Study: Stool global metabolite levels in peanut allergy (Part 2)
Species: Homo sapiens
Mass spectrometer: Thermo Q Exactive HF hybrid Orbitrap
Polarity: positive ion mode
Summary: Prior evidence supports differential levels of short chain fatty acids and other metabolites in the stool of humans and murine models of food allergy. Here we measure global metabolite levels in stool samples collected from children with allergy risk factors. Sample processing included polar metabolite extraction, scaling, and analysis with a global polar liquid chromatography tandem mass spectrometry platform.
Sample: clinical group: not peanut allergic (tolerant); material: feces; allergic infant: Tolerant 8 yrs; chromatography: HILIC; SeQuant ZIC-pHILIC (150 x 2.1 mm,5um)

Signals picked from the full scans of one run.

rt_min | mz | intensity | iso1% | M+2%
4.50 | 169.097 | 3.2e5 | - | -
4.50 | 132.102 | 2.3e5 | - | -
4.50 | 306.120 | 2.2e5 | - | -
4.50 | 154.087 | 2.0e5 | - | -
4.50 | 172.108 | 1.8e5 | - | -
4.50 | 118.110 | 1.7e5 | - | -
4.50 | 213.124 | 1.7e5 | - | -
4.50 | 245.096 | 1.3e5 | - | -
4.52 | 264.145 | 2.5e5 | - | -
4.52 | 251.102 | 1.1e5 | - | -
4.54 | 152.071 | 1.7e5 | - | -
4.56 | 90.056 | 4.0e5 | - | -
4.56 | 140.035 | 2.9e5 | - | -
4.56 | 204.069 | 2.6e5 | - | -
4.56 | 201.124 | 2.3e5 | - | -
4.56 | 203.092 | 1.1e5 | - | -
4.58 | 159.113 | 6.0e5 | - | -
4.58 | 181.097 | 4.6e5 | - | -
4.58 | 182.082 | 4.5e5 | - | -
4.58 | 171.077 | 2.4e5 | - | -
4.58 | 306.117 | 2.0e5 | - | -
4.58 | 154.087 | 1.8e5 | - | -
4.58 | 213.124 | 1.6e5 | - | -
4.58 | 72.045 | 1.5e5 | - | -
4.58 | 188.129 | 1.3e5 | - | -
4.58 | 247.109 | 1.1e5 | - | -
4.60 | 128.071 | 2.4e5 | - | -
4.60 | 213.099 | 1.9e5 | - | -
4.60 | 194.082 | 1.9e5 | - | -
4.60 | 130.050 | 1.8e5 | - | -
4.60 | 202.107 | 1.7e5 | - | -
4.60 | 303.135 | 1.4e5 | - | -
4.60 | 251.103 | 1.4e5 | - | -
4.60 | 241.139 | 1.3e5 | - | -
4.60 | 186.076 | 1.2e5 | - | -
4.60 | 123.045 | 1.2e5 | - | -
4.60 | 310.175 | 1.1e5 | - | -
4.67 | 146.981 | 6.8e5 | - | -
4.67 | 243.097 | 2.6e5 | - | -
4.67 | 222.075 | 1.8e5 | - | -
